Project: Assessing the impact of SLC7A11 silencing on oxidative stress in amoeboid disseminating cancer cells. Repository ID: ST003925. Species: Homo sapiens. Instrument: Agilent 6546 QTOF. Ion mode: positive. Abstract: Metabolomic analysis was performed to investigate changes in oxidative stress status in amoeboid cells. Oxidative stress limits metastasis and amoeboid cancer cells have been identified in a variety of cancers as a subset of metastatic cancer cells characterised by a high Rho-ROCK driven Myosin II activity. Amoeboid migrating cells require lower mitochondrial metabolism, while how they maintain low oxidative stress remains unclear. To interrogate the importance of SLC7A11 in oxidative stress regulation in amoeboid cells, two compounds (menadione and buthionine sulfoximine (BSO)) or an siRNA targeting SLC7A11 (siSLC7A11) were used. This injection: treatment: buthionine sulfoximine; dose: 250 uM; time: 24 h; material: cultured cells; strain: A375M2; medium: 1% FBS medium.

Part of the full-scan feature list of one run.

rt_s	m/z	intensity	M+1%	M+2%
1095	335.163	4.3e3	-	-
1096	312.361	7.7e3	-	-
1096	105.033	5.3e3	-	-
1096	383.123	4.1e3	-	-
1097	601.250	2.2e4	37	-
1097	579.269	1.5e4	43	-
1097	217.161	1.0e4	-	-
1097	741.478	7.6e3	-	-
1097	857.001	5.6e3	-	-
1097	431.226	5.0e3	-	-
1097	744.458	4.9e3	-	-
1097	854.009	4.5e3	-	-
1098	327.006	2.2e4	17	68
1098	343.001	6.3e3	-	-
1098	413.193	6.0e3	-	-
1098	724.923	5.0e3	-	-
1098	344.999	4.7e3	-	-
1098	435.176	4.3e3	-	-
1098	385.199	4.2e3	-	-
1099	337.103	2.4e4	20	-
1099	502.290	4.7e3	-	-
1099	1069.789	4.6e3	-	-
1099	105.044	4.3e3	-	-
1099	523.212	4.2e3	-	-
1100	149.059	1.0e4	-	-
1100	768.449	8.4e3	-	-
1100	193.100	5.3e3	-	-
1100	104.061	5.0e3	-	-
1100	103.053	4.3e3	-	-
1101	839.284	1.6e4	51	22
1101	167.069	1.4e4	-	-
1101	446.236	1.3e4	28	-
1101	818.353	1.2e4	50	-
1101	879.006	5.7e3	-	-
1102	323.158	2.0e4	22	-
1102	459.132	6.0e3	-	-
1103	285.093	9.9e3	-	-
1103	400.340	9.7e3	-	-
1103	702.911	6.5e3	-	-
1103	453.370	5.2e3	-	-
1104	599.234	6.9e3	-	-
1104	661.270	5.8e3	-	-
1104	732.549	5.6e3	63	-
1104	852.039	5.2e3	-	-
1105	834.480	1.1e4	-	-
1105	793.239	5.5e3	-	-
1105	742.474	5.0e3	-	-
1105	363.217	4.4e3	-	-
1105	677.918	4.3e3	-	-
1106	668.250	8.4e3	-	-
1106	407.165	8.2e3	-	-
1106	673.206	8.1e3	-	-
1106	100.075	6.1e3	-	-
1106	898.046	5.2e3	88	-
1106	876.041	5.1e3	141	-
1106	697.955	5.0e3	-	-
1106	277.177	4.9e3	-	-
1106	388.386	4.7e3	-	-
1106	810.986	4.4e3	-	-
1106	788.281	4.1e3	-	-
1107	829.527	8.9e3	-	-
1107	721.949	8.5e3	-	-
1107	408.291	7.3e3	-	-
1107	879.011	7.0e3	-	-
1107	381.144	6.2e3	-	-
1108	854.016	1.1e4	54	-
1108	722.439	1.1e4	-	-
1108	321.142	6.6e3	-	-
1108	604.493	6.0e3	50	-
1108	360.338	4.9e3	-	-
1108	874.052	4.6e3	-	-
1109	367.188	1.1e4	-	-
1109	286.309	9.6e3	-	-
1109	851.538	7.8e3	89	-
1109	368.191	5.2e3	-	-
1109	724.439	4.3e3	-	-
1110	719.966	8.9e3	-	-
1110	365.192	8.2e3	-	-
1110	389.170	7.7e3	-	-
1110	769.451	6.9e3	-	-
1110	876.029	6.9e3	-	-
1110	900.521	5.6e3	72	-
1110	270.314	5.5e3	-	-
1110	898.548	4.5e3	-	-
1111	223.062	1.3e4	-	-
1111	856.995	8.4e3	58	-
1111	534.416	8.3e3	-	-
1111	281.049	7.2e3	-	-
1111	402.370	6.6e3	-	-
1111	297.081	6.5e3	-	-
1111	328.355	6.3e3	-	-
1111	873.552	6.1e3	-	-
1111	207.031	5.9e3	-	-
1111	534.441	5.4e3	-	-
1111	842.971	5.0e3	-	-
1112	807.512	9.4e3	101	-
1112	337.074	8.8e3	38	-
1112	788.982	8.1e3	-	-
1112	835.485	7.6e3	-	-
1112	810.508	6.8e3	-	-
